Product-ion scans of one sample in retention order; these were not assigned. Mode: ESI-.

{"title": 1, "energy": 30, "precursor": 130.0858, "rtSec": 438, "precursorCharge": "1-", "mz": [55.374, 61.932, 85.309, 89.654, 105.197, 109.557, 127.736, 130.086], "abundance": [10.2, 10.1, 10.8, 10.1, 12.7, 10.4, 13.7, 100.0]}

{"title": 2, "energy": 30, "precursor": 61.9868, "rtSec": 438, "mz": [61.987], "abundance": [100.0]}

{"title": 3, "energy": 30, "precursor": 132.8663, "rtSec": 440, "mz": [63.014, 71.012, 91.969, 121.840, 132.866], "abundance": [2.2, 4.1, 2.5, 2.5, 100.0]}

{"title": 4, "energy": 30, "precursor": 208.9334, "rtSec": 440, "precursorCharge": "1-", "mz": [55.064, 60.002, 110.922, 125.904], "abundance": [89.9, 91.7, 100.0, 91.0]}

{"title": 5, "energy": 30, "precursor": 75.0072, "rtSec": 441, "mz": [52.666, 71.763, 75.007], "abundance": [5.2, 4.4, 100.0]}

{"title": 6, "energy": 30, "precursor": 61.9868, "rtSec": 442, "mz": [61.987], "abundance": [100.0]}

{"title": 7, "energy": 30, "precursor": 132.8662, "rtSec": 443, "mz": [61.040, 62.987, 71.012, 132.866], "abundance": [2.1, 2.8, 5.1, 100.0]}

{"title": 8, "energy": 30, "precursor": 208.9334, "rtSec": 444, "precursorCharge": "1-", "mz": [76.536, 127.338, 172.956, 202.546], "abundance": [68.3, 92.0, 100.0, 78.0]}

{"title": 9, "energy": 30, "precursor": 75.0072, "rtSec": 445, "mz": [72.991, 75.007], "abundance": [5.0, 100.0]}

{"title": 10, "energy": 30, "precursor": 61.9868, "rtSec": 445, "mz": [61.987], "abundance": [100.0]}

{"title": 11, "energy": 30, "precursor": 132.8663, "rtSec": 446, "mz": [71.012, 76.834, 100.368, 100.377, 116.318, 128.069, 132.866], "abundance": [6.9, 1.9, 1.7, 1.7, 1.8, 1.7, 100.0]}

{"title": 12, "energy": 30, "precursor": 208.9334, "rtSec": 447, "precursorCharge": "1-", "mz": [68.766, 71.962, 74.045, 100.312, 138.839, 201.728, 203.405], "abundance": [64.1, 65.2, 57.3, 70.0, 63.2, 100.0, 68.8]}

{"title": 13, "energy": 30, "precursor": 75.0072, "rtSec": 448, "mz": [58.233, 61.968, 75.007], "abundance": [3.3, 3.8, 100.0]}

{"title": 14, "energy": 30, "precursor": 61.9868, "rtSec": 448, "mz": [61.987], "abundance": [100.0]}

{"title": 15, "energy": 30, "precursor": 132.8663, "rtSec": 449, "mz": [50.902, 71.012, 132.866], "abundance": [1.7, 2.4, 100.0]}

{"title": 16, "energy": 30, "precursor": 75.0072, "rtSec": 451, "mz": [51.636, 75.007], "abundance": [4.0, 100.0]}

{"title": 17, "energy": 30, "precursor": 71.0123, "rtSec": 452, "mz": [51.522, 71.012], "abundance": [48.1, 100.0]}

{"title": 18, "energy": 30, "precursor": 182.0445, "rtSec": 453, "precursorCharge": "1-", "mz": [56.914, 81.484, 129.402], "abundance": [83.6, 99.9, 100.0]}

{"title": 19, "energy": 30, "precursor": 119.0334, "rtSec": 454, "mz": [59.012, 71.012], "abundance": [64.7, 100.0]}

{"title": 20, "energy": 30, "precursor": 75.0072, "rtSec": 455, "mz": [65.178, 75.007], "abundance": [3.5, 100.0]}

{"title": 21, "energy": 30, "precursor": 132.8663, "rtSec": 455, "mz": [71.012, 89.023, 124.832, 132.866], "abundance": [5.8, 3.4, 2.7, 100.0]}

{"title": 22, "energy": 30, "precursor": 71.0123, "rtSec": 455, "mz": [55.638, 71.012], "abundance": [18.6, 100.0]}

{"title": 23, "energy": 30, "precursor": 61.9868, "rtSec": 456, "mz": [61.987], "abundance": [100.0]}

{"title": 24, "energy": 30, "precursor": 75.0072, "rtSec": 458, "mz": [51.849, 72.992, 75.007], "abundance": [3.7, 6.1, 100.0]}

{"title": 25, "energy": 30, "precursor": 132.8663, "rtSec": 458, "mz": [71.012, 81.100, 106.896, 132.866], "abundance": [13.8, 2.8, 3.2, 100.0]}

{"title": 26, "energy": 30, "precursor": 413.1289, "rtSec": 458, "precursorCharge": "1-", "mz": [85.045, 125.539, 144.440, 173.044, 225.378, 231.458, 233.066], "abundance": [6.5, 6.4, 7.3, 17.0, 7.3, 8.1, 100.0]}

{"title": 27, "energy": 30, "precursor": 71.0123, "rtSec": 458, "mz": [54.064, 71.012], "abundance": [11.6, 100.0]}

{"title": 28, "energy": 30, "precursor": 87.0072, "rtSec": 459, "mz": [50.433, 55.722, 55.869, 60.298, 80.257, 87.007], "abundance": [20.8, 28.4, 22.4, 22.4, 23.9, 100.0]}

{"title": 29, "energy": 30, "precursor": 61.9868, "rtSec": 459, "mz": [61.987], "abundance": [100.0]}

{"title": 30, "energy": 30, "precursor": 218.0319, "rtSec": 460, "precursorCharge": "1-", "mz": [55.200, 59.012, 82.556, 114.098, 158.640, 183.600, 196.895], "abundance": [100.0, 90.5, 74.1, 72.9, 81.2, 74.4, 70.9]}

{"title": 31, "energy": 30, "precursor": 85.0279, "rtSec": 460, "mz": [54.003, 70.351], "abundance": [79.7, 100.0]}

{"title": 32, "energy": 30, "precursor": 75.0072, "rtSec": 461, "mz": [66.692, 67.837, 68.896, 72.401, 72.992, 75.007], "abundance": [2.3, 2.2, 2.2, 2.1, 7.8, 100.0]}

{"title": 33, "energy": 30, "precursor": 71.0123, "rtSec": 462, "mz": [57.593, 64.762, 71.012], "abundance": [9.0, 8.6, 100.0]}

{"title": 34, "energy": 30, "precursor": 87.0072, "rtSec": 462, "mz": [55.713, 60.670, 87.007], "abundance": [19.4, 20.3, 100.0]}

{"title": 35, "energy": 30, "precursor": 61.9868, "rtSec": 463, "mz": [61.987], "abundance": [100.0]}

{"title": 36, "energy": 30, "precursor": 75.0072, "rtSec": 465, "mz": [72.992, 75.007], "abundance": [5.3, 100.0]}

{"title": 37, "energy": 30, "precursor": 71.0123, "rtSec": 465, "mz": [71.012], "abundance": [100.0]}

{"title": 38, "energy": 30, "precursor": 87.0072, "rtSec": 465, "mz": [53.543, 58.898, 87.007], "abundance": [33.3, 44.1, 100.0]}

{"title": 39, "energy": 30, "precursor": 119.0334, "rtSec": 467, "mz": [71.012, 85.956, 117.205], "abundance": [100.0, 92.6, 95.4]}

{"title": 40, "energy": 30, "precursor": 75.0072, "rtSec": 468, "mz": [51.307, 52.624, 54.922, 65.262, 75.007], "abundance": [2.0, 2.1, 2.7, 2.2, 100.0]}

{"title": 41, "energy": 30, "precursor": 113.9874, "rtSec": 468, "mz": [62.373, 65.568, 97.326], "abundance": [100.0, 98.8, 84.3]}

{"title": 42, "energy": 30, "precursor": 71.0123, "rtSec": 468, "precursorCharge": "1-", "mz": [71.012], "abundance": [100.0]}

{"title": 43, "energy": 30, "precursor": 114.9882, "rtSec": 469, "mz": [52.140, 55.150, 86.883, 96.073], "abundance": [100.0, 84.8, 88.8, 87.5]}

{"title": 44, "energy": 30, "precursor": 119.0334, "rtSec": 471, "mz": [57.931, 59.012, 71.012, 116.989], "abundance": [24.3, 100.0, 33.9, 30.5]}

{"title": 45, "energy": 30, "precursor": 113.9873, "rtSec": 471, "mz": [53.409, 63.606, 96.816], "abundance": [99.1, 100.0, 89.6]}

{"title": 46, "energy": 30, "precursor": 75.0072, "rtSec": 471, "mz": [62.884, 75.007], "abundance": [2.5, 100.0]}

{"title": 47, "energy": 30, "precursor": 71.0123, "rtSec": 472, "mz": [54.827, 58.585, 62.582, 71.012], "abundance": [52.9, 65.0, 59.9, 100.0]}

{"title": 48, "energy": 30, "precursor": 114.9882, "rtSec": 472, "mz": [52.475, 58.001, 86.308], "abundance": [100.0, 90.8, 89.9]}

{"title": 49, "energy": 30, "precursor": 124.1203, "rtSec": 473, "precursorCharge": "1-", "mz": [52.120, 53.141, 122.194, 124.120], "abundance": [13.4, 15.0, 13.3, 100.0]}

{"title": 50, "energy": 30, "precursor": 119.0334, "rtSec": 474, "mz": [59.012, 71.012, 80.886], "abundance": [100.0, 43.6, 7.6]}

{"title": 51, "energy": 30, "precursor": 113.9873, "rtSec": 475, "mz": [56.133, 59.992, 65.130, 96.655, 99.149], "abundance": [79.6, 100.0, 94.9, 95.6, 97.2]}

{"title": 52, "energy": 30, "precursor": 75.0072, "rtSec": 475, "mz": [50.072, 62.012, 72.992, 75.007], "abundance": [3.4, 3.5, 5.5, 100.0]}

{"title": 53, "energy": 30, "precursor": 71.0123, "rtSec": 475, "mz": [50.774, 54.515, 54.655, 58.345, 58.688, 60.573, 60.716, 61.250, 62.865, 63.556, 64.263, 65.467, 66.312, 71.012], "abundance": [16.4, 17.0, 18.1, 16.7, 17.1, 17.5, 16.9, 15.9, 18.4, 15.5, 18.0, 18.9, 17.7, 100.0]}

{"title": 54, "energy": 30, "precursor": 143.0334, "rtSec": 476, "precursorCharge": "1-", "mz": [71.013, 85.028, 102.645, 127.572, 132.540, 143.035], "abundance": [42.8, 100.0, 29.1, 27.2, 26.2, 30.6]}

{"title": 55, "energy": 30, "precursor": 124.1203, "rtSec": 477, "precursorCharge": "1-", "mz": [56.258, 86.132, 90.235, 124.120], "abundance": [11.3, 9.7, 9.4, 100.0]}

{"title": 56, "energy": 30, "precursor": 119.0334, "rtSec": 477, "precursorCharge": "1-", "mz": [54.031, 59.012, 71.012], "abundance": [17.7, 100.0, 22.7]}

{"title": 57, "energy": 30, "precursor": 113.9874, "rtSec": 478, "mz": [73.007, 74.971, 79.907, 94.025], "abundance": [93.3, 82.5, 78.8, 100.0]}

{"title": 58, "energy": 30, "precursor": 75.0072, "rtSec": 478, "mz": [53.263, 72.903, 72.992, 75.007], "abundance": [3.9, 4.1, 4.6, 100.0]}

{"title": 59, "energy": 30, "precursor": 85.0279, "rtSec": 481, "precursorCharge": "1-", "mz": [71.744], "abundance": [100.0]}

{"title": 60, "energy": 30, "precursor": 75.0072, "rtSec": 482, "mz": [66.448, 72.991, 75.007], "abundance": [4.3, 3.9, 100.0]}

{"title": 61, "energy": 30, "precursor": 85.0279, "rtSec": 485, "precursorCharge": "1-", "mz": [57.033, 60.873, 67.054, 68.988, 82.163], "abundance": [87.5, 81.6, 74.5, 100.0, 78.9]}

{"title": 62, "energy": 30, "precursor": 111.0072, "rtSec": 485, "mz": [50.298, 56.098, 56.830, 56.914, 61.787, 72.841, 73.500, 77.848, 80.307, 88.836, 111.008], "abundance": [15.8, 16.2, 15.4, 16.4, 18.7, 15.8, 15.3, 15.6, 19.7, 17.9, 100.0]}

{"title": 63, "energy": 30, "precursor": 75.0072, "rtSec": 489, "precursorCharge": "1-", "mz": [57.224, 59.549, 66.658, 72.992, 75.007], "abundance": [5.0, 4.5, 4.6, 4.8, 100.0]}

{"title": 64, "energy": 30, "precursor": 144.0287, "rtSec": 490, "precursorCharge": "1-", "mz": [50.852, 55.241, 100.039, 144.029], "abundance": [24.4, 19.7, 26.0, 100.0]}

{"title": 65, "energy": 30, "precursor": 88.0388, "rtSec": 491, "mz": [78.579, 84.364, 88.039], "abundance": [3.0, 2.8, 100.0]}

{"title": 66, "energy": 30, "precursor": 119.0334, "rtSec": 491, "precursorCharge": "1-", "mz": [103.003, 119.034], "abundance": [14.4, 100.0]}

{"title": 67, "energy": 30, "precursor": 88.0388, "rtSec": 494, "mz": [58.759, 78.294, 88.039], "abundance": [8.3, 9.7, 100.0]}

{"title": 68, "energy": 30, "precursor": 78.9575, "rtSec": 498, "mz": [78.957], "abundance": [100.0]}

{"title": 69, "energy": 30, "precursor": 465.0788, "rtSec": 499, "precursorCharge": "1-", "mz": [173.045, 179.034, 191.055, 353.086], "abundance": [4.0, 3.9, 100.0, 15.5]}

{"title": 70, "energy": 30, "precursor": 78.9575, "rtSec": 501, "mz": [78.957], "abundance": [100.0]}

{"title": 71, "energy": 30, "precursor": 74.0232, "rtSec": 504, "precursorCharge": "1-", "mz": [74.023], "abundance": [100.0]}

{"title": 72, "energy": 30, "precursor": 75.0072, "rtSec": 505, "mz": [56.242, 70.558, 75.007], "abundance": [6.7, 5.9, 100.0]}

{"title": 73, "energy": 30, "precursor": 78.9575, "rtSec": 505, "mz": [56.967, 78.957], "abundance": [0.8, 100.0]}

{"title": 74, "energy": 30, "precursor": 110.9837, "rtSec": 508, "mz": [53.926, 61.862, 64.735, 78.957], "abundance": [2.9, 3.3, 2.7, 100.0]}

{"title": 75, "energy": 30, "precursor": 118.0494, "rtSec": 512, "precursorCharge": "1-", "mz": [74.023], "abundance": [100.0]}

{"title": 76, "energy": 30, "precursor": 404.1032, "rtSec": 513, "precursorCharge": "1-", "mz": [61.987, 304.209], "abundance": [100.0, 4.0]}

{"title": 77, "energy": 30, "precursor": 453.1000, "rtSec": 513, "mz": [78.957, 110.984], "abundance": [57.5, 100.0]}

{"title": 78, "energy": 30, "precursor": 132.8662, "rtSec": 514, "mz": [58.347, 63.540, 71.012, 72.344, 74.387, 75.071, 75.244, 78.540, 80.665, 106.376, 132.866], "abundance": [3.1, 3.2, 4.1, 3.2, 3.2, 3.1, 3.4, 3.0, 3.3, 3.0, 100.0]}

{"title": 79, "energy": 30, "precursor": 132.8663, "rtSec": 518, "mz": [71.012, 87.044, 115.002, 132.866], "abundance": [5.5, 4.4, 4.3, 100.0]}

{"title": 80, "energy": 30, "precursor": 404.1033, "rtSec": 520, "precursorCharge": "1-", "mz": [61.987, 65.406, 71.556], "abundance": [100.0, 2.2, 2.1]}

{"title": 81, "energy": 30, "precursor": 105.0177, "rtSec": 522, "mz": [72.992, 75.007, 83.994, 105.018], "abundance": [49.7, 42.0, 10.0, 100.0]}

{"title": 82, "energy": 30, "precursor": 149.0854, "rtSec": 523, "mz": [59.012, 72.072, 131.075, 149.085], "abundance": [100.0, 23.4, 30.3, 34.7]}

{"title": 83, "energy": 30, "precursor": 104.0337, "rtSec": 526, "mz": [72.008, 74.023, 104.034], "abundance": [47.5, 100.0, 31.3]}

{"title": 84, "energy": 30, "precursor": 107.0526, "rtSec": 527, "mz": [73.014, 75.029, 107.053], "abundance": [46.4, 100.0, 32.9]}

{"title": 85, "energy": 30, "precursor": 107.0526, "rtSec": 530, "mz": [73.014, 75.029, 107.053], "abundance": [46.1, 100.0, 34.0]}

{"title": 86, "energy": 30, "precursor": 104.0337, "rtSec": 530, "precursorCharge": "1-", "mz": [72.008, 74.023, 74.904, 104.034], "abundance": [45.4, 100.0, 3.6, 29.4]}

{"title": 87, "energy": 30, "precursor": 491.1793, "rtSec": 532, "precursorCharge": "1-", "mz": [105.073, 130.046, 131.053, 149.063], "abundance": [14.4, 7.5, 8.8, 100.0]}

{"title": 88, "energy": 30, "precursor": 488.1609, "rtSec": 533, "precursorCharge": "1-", "mz": [102.054, 128.034, 146.044], "abundance": [12.3, 15.5, 100.0]}

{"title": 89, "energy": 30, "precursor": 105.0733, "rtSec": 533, "mz": [72.991, 75.007, 81.906, 87.029, 105.073], "abundance": [30.4, 31.2, 7.7, 6.7, 100.0]}

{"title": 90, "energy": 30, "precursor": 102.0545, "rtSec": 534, "mz": [53.072, 65.208, 98.771, 102.054], "abundance": [11.7, 13.9, 15.3, 100.0]}

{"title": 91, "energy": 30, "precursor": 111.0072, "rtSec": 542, "mz": [75.323, 83.452, 86.154, 111.007], "abundance": [84.2, 81.9, 82.2, 100.0]}

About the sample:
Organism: Homo sapiens
MS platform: Thermo Q Exactive Plus Orbitrap
Study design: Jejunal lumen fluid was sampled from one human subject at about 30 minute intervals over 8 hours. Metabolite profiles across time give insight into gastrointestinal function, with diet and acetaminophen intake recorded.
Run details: time: time point 8; method: HILIC, negative mode; material: jejunum lumen supernatant; factor: Time point 8
Project: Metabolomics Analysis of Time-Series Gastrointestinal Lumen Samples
